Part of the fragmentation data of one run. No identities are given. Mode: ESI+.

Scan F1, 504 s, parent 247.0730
124.086 100%, 135.118 43%, 233.129 26%, 127.013 21%, 165.125 18%, 117.071 15%, 107.100 14%, 145.103 14%, 189.163 12%, 123.077 12%, 126.089 12%, 202.164 11%, 107.085 11%, 136.079 11%, 219.074 11%, 188.939 10%, 232.124 10%, 79.054 9%, 169.079 9%, 206.083 9%, 230.055 9%, 81.072 9%

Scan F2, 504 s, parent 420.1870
337.165 100%, 292.133 26%, 338.172 8%, 293.139 7%, 211.157 7%, 95.090 6%, 195.130 6%, 192.021 6%, 363.256 6%, 133.092 5%, 287.153 5%, 293.150 5%, 403.113 5%, 107.075 4%, 153.130 4%, 363.240 4%, 109.100 4%, 133.079 4%, 89.060 4%, 135.116 4%, 296.180 4%, 339.124 4%

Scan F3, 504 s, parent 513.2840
429.195 100%, 467.265 72%, 226.069 70%, 458.193 49%, 207.071 46%, 478.308 43%, 496.303 43%, 171.169 41%, 130.081 40%, 272.134 39%, 473.250 39%, 305.222 37%, 424.892 36%, 467.298 34%, 95.085 33%, 174.137 31%, 324.208 31%, 342.112 31%, 185.096 30%, 362.231 30%, 473.190 30%, 59.047 29%

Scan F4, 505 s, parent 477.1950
309.171 100%, 437.204 86%, 419.237 67%, 437.274 63%, 389.295 60%, 164.093 53%, 336.161 53%, 438.205 49%, 368.214 47%, 308.164 44%, 217.160 43%, 436.205 43%, 363.189 41%, 294.152 39%, 350.193 39%, 372.134 39%, 93.072 38%, 240.139 38%, 277.159 38%, 187.114 35%, 213.168 35%, 299.245 33%

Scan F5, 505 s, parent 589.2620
589.263 100%, 319.161 42%, 208.083 38%, 554.341 35%, 572.214 32%, 522.671 30%, 121.104 26%, 579.361 26%, 571.298 24%, 269.116 23%, 236.022 22%, 461.122 20%, 467.199 20%, 484.961 20%, 247.167 19%, 248.159 19%, 305.103 19%, 341.191 19%, 430.290 19%, 456.228 19%, 195.106 18%, 217.195 18%

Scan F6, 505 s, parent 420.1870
337.165 100%, 292.132 56%, 293.134 25%, 338.169 13%, 338.186 11%, 192.028 10%, 221.099 9%, 135.128 6%, 133.085 5%, 277.189 4%, 119.086 4%, 135.115 4%, 385.271 4%, 123.117 3%, 277.110 3%

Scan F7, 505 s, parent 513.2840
513.282 100%, 199.118 23%, 429.179 19%, 388.200 18%, 226.072 18%, 421.727 17%, 284.204 15%, 306.669 14%, 473.323 14%, 341.246 14%, 128.074 13%, 482.241 12%, 248.086 11%, 125.097 11%, 395.807 10%, 305.240 10%, 414.827 10%, 150.030 10%, 415.279 9%, 227.059 9%, 264.138 9%, 387.924 9%

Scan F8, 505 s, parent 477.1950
352.187 100%, 147.120 96%, 336.196 81%, 437.267 76%, 420.215 76%, 401.277 75%, 333.196 73%, 212.105 65%, 395.205 63%, 123.118 60%, 365.197 55%, 275.152 52%, 287.160 45%, 118.078 44%, 261.076 44%, 430.265 44%, 407.178 43%, 163.009 41%, 409.134 41%, 227.148 40%, 235.009 40%, 403.258 40%

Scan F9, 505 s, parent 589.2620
578.692 100%, 500.117 96%, 531.735 85%, 169.075 76%, 268.109 62%, 199.100 60%, 216.115 60%, 249.082 60%, 252.205 58%, 543.262 58%, 86.066 56%, 513.096 56%, 354.229 55%, 440.173 55%, 443.738 55%, 245.159 53%, 549.243 53%, 572.300 53%, 580.818 53%, 245.094 51%, 534.159 51%, 542.403 49%

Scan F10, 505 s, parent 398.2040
270.149 100%, 271.153 22%, 315.185 19%, 252.138 6%, 316.186 4%, 189.131 4%, 271.168 4%, 242.152 4%, 254.155 4%, 357.208 3%, 107.088 3%

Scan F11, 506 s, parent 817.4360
420.210 100%, 420.224 70%, 421.229 47%, 800.452 8%, 639.311 8%, 422.218 8%, 761.141 7%, 208.187 7%, 203.077 6%, 485.095 6%, 337.160 6%, 504.314 6%, 309.128 5%, 421.205 5%, 334.141 5%, 135.086 5%, 254.182 4%, 700.284 4%, 515.011 4%, 746.191 4%, 817.428 4%, 582.310 3%

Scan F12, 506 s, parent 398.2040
270.148 100%, 271.155 20%, 315.189 11%, 315.177 8%, 252.138 6%, 253.149 5%, 357.200 4%, 209.134 4%, 271.141 3%

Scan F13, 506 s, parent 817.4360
420.220 100%, 420.201 35%, 551.803 18%, 421.215 13%, 817.441 12%, 736.987 9%, 421.236 7%, 337.156 7%, 773.123 7%, 613.789 6%, 782.318 6%, 253.193 5%, 259.131 5%, 464.179 5%, 539.199 5%, 550.266 5%, 108.046 5%, 323.249 5%, 536.123 5%, 581.302 5%, 325.110 4%, 462.171 4%

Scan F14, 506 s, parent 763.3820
763.374 100%, 569.283 16%, 718.416 11%, 612.144 9%, 443.210 8%, 323.135 8%, 683.899 7%, 416.192 6%, 553.176 6%, 160.010 5%, 357.169 5%, 446.202 5%, 696.403 5%, 701.328 5%, 442.723 5%, 703.614 5%, 706.387 5%, 719.235 5%, 141.910 5%, 356.214 5%, 728.367 5%, 116.067 4%

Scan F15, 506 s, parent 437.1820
251.149 100%, 207.113 73%, 354.150 65%, 351.190 52%, 393.093 52%, 135.123 49%, 268.181 45%, 135.083 43%, 409.322 43%, 222.185 41%, 224.073 40%, 210.036 37%, 295.175 37%, 252.183 36%, 419.235 36%, 355.145 35%, 333.178 33%, 158.052 32%, 396.222 32%, 392.360 31%, 217.129 29%, 295.110 29%

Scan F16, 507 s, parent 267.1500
224.077 100%, 133.103 96%, 225.124 82%, 197.101 72%, 217.196 64%, 161.136 63%, 186.090 59%, 169.106 58%, 238.169 56%, 239.103 55%, 105.071 53%, 109.109 51%, 81.067 47%, 177.165 46%, 95.085 45%, 147.118 42%, 79.057 41%, 80.058 41%, 109.099 40%, 185.117 39%, 148.081 38%, 181.085 37%

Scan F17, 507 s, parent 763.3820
763.371 100%, 723.417 21%, 590.174 17%, 740.399 16%, 705.986 15%, 207.057 14%, 635.251 12%, 440.346 11%, 721.858 11%, 489.265 10%, 597.369 10%, 457.169 10%, 759.157 10%, 127.080 9%, 429.184 9%, 745.353 9%, 517.268 9%, 648.409 9%, 420.218 9%, 526.984 9%, 167.079 8%, 509.216 8%

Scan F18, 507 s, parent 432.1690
173.131 100%, 263.193 92%, 295.175 86%, 391.180 71%, 225.169 67%, 267.184 62%, 169.101 57%, 211.088 56%, 210.099 55%, 133.108 54%, 157.102 52%, 278.190 49%, 143.082 47%, 165.072 46%, 249.151 45%, 309.208 44%, 151.150 43%, 344.180 42%, 391.210 42%, 396.237 42%, 299.190 42%, 310.185 42%

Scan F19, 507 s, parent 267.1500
71.055 100%, 217.194 70%, 222.130 64%, 249.093 61%, 186.094 58%, 123.114 54%, 79.053 48%, 109.099 45%, 225.148 44%, 116.063 43%, 95.088 41%, 162.044 38%, 265.139 36%, 217.203 35%, 225.115 34%, 107.087 32%, 171.102 31%, 81.074 30%, 140.981 30%, 105.066 29%, 212.102 29%, 224.083 29%

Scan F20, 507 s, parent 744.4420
133.087 100%, 269.155 60%, 105.073 37%, 727.425 26%, 225.134 20%, 177.116 18%, 728.436 15%, 233.121 15%, 683.431 14%, 177.105 13%, 178.123 12%, 295.185 11%, 423.211 10%, 90.070 10%, 353.227 9%, 397.243 8%, 309.194 8%, 429.189 8%, 716.081 8%, 219.137 7%, 135.104 7%, 89.058 7%

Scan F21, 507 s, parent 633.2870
588.214 100%, 355.182 76%, 291.177 61%, 571.281 61%, 491.260 56%, 199.078 54%, 426.140 54%, 371.277 52%, 602.983 52%, 176.033 50%, 409.143 50%, 292.797 48%, 313.142 48%, 488.370 48%, 429.186 46%, 589.659 46%, 143.106 44%, 179.123 44%, 311.169 44%, 421.223 44%, 447.155 44%, 468.060 44%

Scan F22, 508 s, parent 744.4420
133.087 100%, 269.154 62%, 727.416 47%, 744.446 42%, 177.112 39%, 87.051 32%, 105.070 26%, 175.097 25%, 89.061 22%, 370.842 21%, 630.981 18%, 299.193 17%, 401.253 16%, 728.421 16%, 662.955 15%, 709.416 15%, 176.109 15%, 131.071 14%, 302.148 14%, 175.105 13%, 105.062 11%, 117.092 11%

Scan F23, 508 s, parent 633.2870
207.060 100%, 595.306 100%, 257.123 85%, 616.226 85%, 365.101 82%, 117.068 77%, 366.250 77%, 375.159 77%, 487.771 77%, 593.001 77%, 512.845 74%, 337.293 69%, 599.450 67%, 593.317 62%, 629.797 62%, 465.276 59%, 152.074 56%, 233.992 56%, 507.123 56%, 532.958 56%, 376.091 54%, 414.122 54%

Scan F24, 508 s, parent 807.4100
807.419 100%, 780.409 4%, 534.891 3%, 641.380 3%, 761.443 3%, 792.530 2%, 481.288 2%, 752.606 2%, 394.165 2%, 470.307 2%, 595.007 2%, 699.463 2%, 769.768 2%, 418.221 2%, 790.523 2%, 171.064 2%, 450.877 2%, 749.526 2%, 766.855 2%, 445.162 2%, 722.064 2%, 726.925 2%

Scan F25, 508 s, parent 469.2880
259.115 100%, 261.149 15%, 391.739 15%, 326.067 14%, 387.167 12%, 175.155 12%, 429.187 10%, 243.152 10%, 159.081 10%, 423.285 8%, 171.063 8%, 309.195 8%, 260.116 8%, 289.102 7%, 388.075 7%, 137.096 6%, 252.007 6%, 429.210 6%, 173.102 6%, 349.828 6%, 238.951 5%, 201.091 5%

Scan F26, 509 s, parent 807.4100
807.401 100%, 766.032 16%, 152.080 14%, 652.808 10%, 570.326 9%, 481.259 8%, 488.204 8%, 697.381 8%, 802.735 8%, 371.112 8%, 494.136 7%, 440.311 7%, 389.279 7%, 599.185 7%, 682.388 7%, 804.437 7%, 681.323 6%, 715.210 6%, 549.295 6%, 583.163 6%, 613.833 6%, 637.345 6%

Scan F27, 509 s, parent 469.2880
259.116 100%, 423.268 9%, 260.119 6%, 187.153 5%, 222.135 5%, 171.065 5%, 411.237 5%, 179.118 4%, 207.188 4%, 365.256 4%, 111.065 4%, 173.134 4%, 249.899 3%, 388.113 3%, 299.182 3%, 452.256 3%, 125.098 3%, 196.133 3%

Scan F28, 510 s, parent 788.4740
133.089 100%, 771.456 82%, 177.119 78%, 269.158 67%, 772.463 60%, 105.073 54%, 402.244 46%, 265.167 38%, 89.058 33%, 313.187 32%, 357.212 27%, 771.426 27%, 175.099 25%, 101.070 25%, 87.048 22%, 131.069 21%, 117.093 20%, 297.186 19%, 574.558 19%, 441.289 18%, 465.296 16%, 579.370 16%

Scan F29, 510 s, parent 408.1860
220.104 100%, 327.171 86%, 173.116 85%, 181.092 85%, 398.276 85%, 297.191 78%, 217.167 66%, 225.161 65%, 133.097 60%, 129.070 57%, 253.174 57%, 156.988 55%, 327.045 55%, 205.052 54%, 97.102 51%, 247.176 49%, 138.129 46%, 239.111 46%, 252.184 45%, 221.146 43%, 282.154 43%, 309.142 43%

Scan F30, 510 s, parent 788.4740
788.482 100%, 133.087 72%, 177.110 45%, 771.456 44%, 269.155 42%, 397.246 21%, 221.142 21%, 501.301 17%, 772.461 16%, 703.314 16%, 89.061 15%, 309.192 14%, 131.075 14%, 134.091 13%, 771.391 13%, 105.068 13%, 211.128 12%, 131.067 12%, 547.650 12%, 99.046 12%, 771.435 12%, 770.038 11%

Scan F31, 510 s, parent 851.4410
851.429 100%, 738.186 20%, 564.276 9%, 535.247 8%, 619.247 8%, 297.180 7%, 777.434 7%, 547.319 6%, 507.078 6%, 360.133 5%, 562.177 5%, 178.151 5%, 531.331 5%, 472.289 4%, 842.416 4%, 768.147 4%, 770.267 4%, 771.378 4%, 793.464 4%, 826.311 4%, 621.220 4%, 808.213 4%

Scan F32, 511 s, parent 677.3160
390.182 100%, 595.325 87%, 648.449 87%, 339.201 67%, 669.356 62%, 196.110 58%, 511.322 47%, 427.070 45%, 437.210 45%, 347.126 43%, 552.279 43%, 140.066 42%, 418.252 42%, 651.673 40%, 195.102 38%, 669.321 38%, 462.534 37%, 229.138 35%, 369.217 35%, 417.159 35%, 454.785 35%, 595.247 35%

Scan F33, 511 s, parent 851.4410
851.440 100%, 401.235 10%, 720.347 8%, 784.287 8%, 497.235 7%, 770.267 7%, 193.124 6%, 431.989 6%, 745.533 6%, 776.151 6%, 583.291 6%, 667.626 5%, 789.301 5%, 377.234 5%, 504.101 5%, 561.944 5%, 817.383 5%, 475.110 5%, 639.440 5%, 734.307 5%, 790.201 5%, 785.888 5%

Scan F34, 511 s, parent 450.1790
152.039 100%, 404.205 55%, 173.128 49%, 225.173 44%, 175.151 43%, 324.195 38%, 227.177 36%, 173.138 33%, 267.173 32%, 169.103 31%, 170.046 31%, 226.174 30%, 296.167 29%, 213.171 28%, 293.161 23%, 288.099 22%, 258.159 21%, 171.123 21%, 157.104 20%, 227.192 20%, 253.170 19%, 404.185 19%

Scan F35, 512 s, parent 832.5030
832.503 100%, 815.479 25%, 133.090 24%, 269.153 20%, 177.114 19%, 313.174 17%, 265.167 15%, 310.205 14%, 816.481 13%, 133.083 12%, 221.144 12%, 175.104 11%, 815.453 10%, 772.335 9%, 756.313 9%, 267.142 8%, 550.312 8%, 397.243 8%, 131.074 8%, 639.395 7%, 105.068 7%, 263.149 7%

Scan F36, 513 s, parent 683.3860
610.346 100%, 235.143 78%, 417.172 73%, 491.279 70%, 89.064 51%, 599.278 50%, 427.118 47%, 121.060 46%, 637.366 45%, 311.121 43%, 133.104 41%, 225.138 40%, 149.134 36%, 179.109 35%, 395.266 34%, 441.275 34%, 328.159 33%, 366.258 33%, 220.918 32%, 327.038 32%, 477.135 32%, 602.106 32%

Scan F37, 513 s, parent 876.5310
876.532 100%, 859.508 26%, 177.110 17%, 105.077 11%, 353.212 11%, 221.153 10%, 485.325 9%, 175.102 7%, 221.141 6%, 133.088 6%, 427.698 6%, 89.055 5%, 131.083 5%, 131.070 5%, 313.181 5%, 795.915 4%, 847.265 4%, 840.423 4%, 401.242 4%, 147.084 4%, 819.297 3%, 860.528 3%

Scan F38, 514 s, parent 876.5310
876.527 100%, 779.920 29%, 860.537 19%, 175.094 18%, 859.521 14%, 133.086 11%, 89.060 11%, 221.151 11%, 245.144 10%, 403.163 9%, 610.784 9%, 269.161 8%, 729.790 7%, 638.754 7%, 507.307 7%, 726.131 7%, 787.838 7%, 81.067 7%, 131.065 7%, 423.189 7%, 87.043 6%, 223.148 6%

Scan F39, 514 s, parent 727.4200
133.087 100%, 105.075 34%, 269.159 31%, 727.429 17%, 89.064 15%, 279.160 14%, 121.069 13%, 177.119 13%, 177.108 10%, 191.110 10%, 270.160 9%, 87.047 9%, 89.057 9%, 323.185 7%, 117.097 6%, 163.078 6%, 541.996 6%, 720.158 6%, 91.058 6%, 681.257 6%, 199.147 6%, 161.104 5%

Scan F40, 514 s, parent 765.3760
765.381 100%, 359.230 2%, 240.866 2%, 306.148 1%, 712.666 1%, 743.307 1%, 563.200 1%, 684.910 1%, 650.249 1%, 669.336 1%, 219.133 1%, 442.311 1%, 202.193 1%, 499.130 1%, 659.990 1%, 474.252 1%, 668.345 1%, 685.404 1%, 498.235 1%, 725.345 1%, 726.238 1%, 174.943 1%

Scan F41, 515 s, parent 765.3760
765.380 100%, 744.851 3%, 621.331 2%, 467.299 2%, 547.595 2%, 686.238 2%, 430.180 2%, 712.395 2%, 567.361 2%, 641.832 2%, 670.388 2%, 529.875 2%, 598.944 2%, 383.727 2%, 747.341 2%, 145.113 1%, 378.208 1%, 498.301 1%, 702.396 1%, 720.290 1%, 743.899 1%, 747.519 1%

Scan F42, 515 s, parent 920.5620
920.564 100%, 904.559 21%, 904.529 20%, 780.187 16%, 89.062 15%, 269.160 10%, 747.378 9%, 445.312 9%, 779.095 9%, 751.466 7%, 255.168 7%, 133.089 7%, 352.207 7%, 105.067 7%, 239.155 6%, 147.082 6%, 201.118 5%, 219.120 5%, 805.388 5%, 903.540 5%, 133.095 5%, 177.112 5%

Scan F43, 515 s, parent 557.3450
347.165 100%, 259.113 72%, 367.172 66%, 426.138 66%, 304.155 56%, 409.207 54%, 159.137 52%, 261.129 52%, 279.132 50%, 375.093 50%, 233.049 48%, 347.180 48%, 393.240 48%, 523.306 48%, 217.094 46%, 258.932 46%, 421.207 46%, 517.147 46%, 529.654 46%, 521.384 42%, 179.106 40%, 179.142 40%

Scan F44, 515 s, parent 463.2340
422.184 100%, 249.160 92%, 319.190 58%, 445.290 57%, 265.110 55%, 156.036 53%, 195.118 51%, 275.065 50%, 463.228 46%, 370.104 46%, 423.338 46%, 98.978 45%, 390.291 45%, 418.247 43%, 301.190 41%, 165.088 38%, 198.055 38%, 425.280 38%, 135.118 36%, 314.023 35%, 267.003 32%, 305.110 32%

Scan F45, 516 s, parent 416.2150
375.170 100%, 251.182 34%, 398.237 25%, 120.064 23%, 352.220 21%, 269.193 20%, 206.074 19%, 227.178 18%, 173.134 18%, 187.161 17%, 170.045 16%, 375.209 16%, 375.193 16%, 209.136 15%, 102.058 15%, 159.116 14%, 161.098 14%, 212.151 14%, 135.113 13%, 252.186 13%, 215.108 13%, 334.174 12%

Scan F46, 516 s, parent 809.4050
809.413 100%, 327.215 4%, 782.307 3%, 402.195 3%, 409.278 3%, 677.167 2%, 357.227 2%, 779.911 2%, 640.609 2%, 460.992 2%, 682.286 2%, 548.172 2%, 431.886 2%, 647.818 2%, 685.414 2%, 736.371 2%, 580.559 1%, 751.345 1%, 773.431 1%, 793.452 1%, 475.283 1%, 622.154 1%

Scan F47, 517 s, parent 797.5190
797.519 100%, 99.043 5%, 565.808 4%, 528.017 3%, 673.958 3%, 721.695 3%, 357.233 3%, 779.354 3%, 791.681 3%, 738.879 2%, 401.216 2%, 663.002 2%, 691.330 2%, 383.177 2%, 499.345 2%, 523.314 2%, 231.131 2%, 424.195 2%, 632.240 2%, 147.080 2%, 359.102 2%, 396.276 2%

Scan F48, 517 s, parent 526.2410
504.250 100%, 354.191 89%, 232.977 71%, 485.321 69%, 485.294 66%, 526.247 58%, 308.140 56%, 369.084 52%, 343.123 50%, 100.116 47%, 316.169 47%, 416.193 47%, 354.699 42%, 481.283 42%, 509.314 42%, 177.132 40%, 329.956 40%, 133.082 39%, 145.019 39%, 225.130 39%, 260.133 39%, 279.187 39%

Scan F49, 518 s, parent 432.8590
98.985 100%, 246.858 4%, 370.280 4%, 279.137 4%, 305.141 4%, 83.017 3%, 415.204 3%, 307.274 3%, 161.145 3%, 392.247 3%, 398.224 3%

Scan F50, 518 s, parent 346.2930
298.313 100%, 291.120 21%, 298.330 17%, 222.977 17%, 121.102 15%, 105.033 8%, 304.198 8%, 135.118 6%, 117.074 6%, 186.101 6%, 134.084 5%, 283.129 5%, 284.285 5%, 125.104 5%, 274.122 5%, 197.133 4%, 139.147 4%, 272.233 4%, 306.184 4%, 55.054 4%, 302.253 4%, 180.960 4%

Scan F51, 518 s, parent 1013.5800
1013.566 100%, 932.393 13%, 322.265 8%, 831.429 4%, 665.968 3%, 679.248 3%, 979.938 3%, 865.886 3%, 623.805 3%, 654.311 3%, 802.229 3%, 680.460 3%, 778.927 3%, 848.496 3%, 972.222 3%, 972.975 3%, 648.200 2%, 972.482 2%, 341.179 2%, 413.184 2%, 890.947 2%, 978.259 2%

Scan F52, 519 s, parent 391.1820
129.053 100%, 170.065 53%, 170.058 34%, 306.124 19%, 333.236 19%, 355.848 19%, 331.197 18%, 281.192 14%, 170.052 14%, 291.883 13%, 282.872 12%, 351.219 12%, 205.200 12%, 167.034 12%, 373.356 12%, 185.100 11%, 149.025 11%, 199.073 11%, 129.135 10%, 84.959 10%, 177.061 10%, 264.188 10%

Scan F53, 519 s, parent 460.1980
337.114 100%, 338.115 18%, 355.122 5%, 333.208 4%, 355.140 3%

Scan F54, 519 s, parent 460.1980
337.114 100%, 338.120 8%, 337.141 5%, 277.182 3%

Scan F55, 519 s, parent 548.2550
512.356 100%, 466.200 55%, 467.081 53%, 102.068 49%, 466.130 46%, 513.340 43%, 365.194 42%, 450.269 36%, 513.321 36%, 296.117 35%, 507.225 35%, 505.313 32%, 225.131 31%, 86.099 29%, 313.231 29%, 386.311 29%, 467.175 29%, 530.454 29%, 531.350 29%, 380.173 27%, 468.270 27%, 265.122 26%

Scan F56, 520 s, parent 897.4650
897.458 100%, 663.296 3%, 856.472 3%, 597.299 2%, 815.088 2%, 466.265 2%, 529.244 2%, 852.278 2%, 629.420 2%, 696.119 2%, 308.161 2%, 841.389 2%, 260.107 2%, 667.785 2%, 683.314 2%, 796.865 2%, 846.893 2%, 329.186 2%, 344.126 2%, 148.120 2%, 380.197 2%, 461.263 2%

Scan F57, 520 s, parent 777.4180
777.429 100%, 737.281 8%, 479.247 6%, 357.183 6%, 740.281 5%, 457.070 5%, 487.289 5%, 720.125 5%, 582.797 5%, 463.055 4%, 768.908 4%, 763.463 4%, 457.265 4%, 758.721 4%, 207.049 4%, 644.258 4%, 692.221 4%, 696.944 4%, 749.337 4%, 738.213 4%, 331.183 3%, 640.199 3%

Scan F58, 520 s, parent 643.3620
643.368 100%, 323.123 55%, 579.333 24%, 460.726 20%, 463.285 16%, 491.294 14%, 405.222 13%, 173.072 11%, 625.361 10%, 154.050 10%, 343.230 9%, 324.126 9%, 627.363 8%, 313.181 8%, 279.165 7%, 343.103 7%, 625.337 7%, 159.076 7%, 627.324 7%, 491.283 6%, 620.336 6%, 625.872 6%

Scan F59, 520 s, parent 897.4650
897.464 100%, 880.369 7%, 563.302 5%, 806.339 5%, 828.379 4%, 885.705 3%, 301.077 3%, 637.260 3%, 858.102 3%, 862.187 3%, 153.069 3%, 391.183 3%, 584.828 3%, 812.120 3%, 360.241 3%, 749.861 3%, 317.203 3%, 527.237 3%, 686.292 3%, 783.746 3%, 858.253 3%, 549.245 2%

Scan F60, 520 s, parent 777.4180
777.425 100%, 695.322 12%, 482.236 9%, 683.270 6%, 669.111 5%, 769.963 5%, 437.723 5%, 209.081 5%, 299.176 5%, 737.377 4%, 145.128 4%, 663.283 4%, 242.063 4%, 654.890 4%, 740.320 4%, 520.364 3%, 604.405 3%, 216.107 3%, 354.148 3%, 397.156 3%, 439.225 3%, 561.322 3%

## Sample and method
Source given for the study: cover crops
Preparation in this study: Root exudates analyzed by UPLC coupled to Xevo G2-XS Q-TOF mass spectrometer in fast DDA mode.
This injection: material: root exudate
Project: CoverCrop RootExudates LCMS/MS DDA
MassIVE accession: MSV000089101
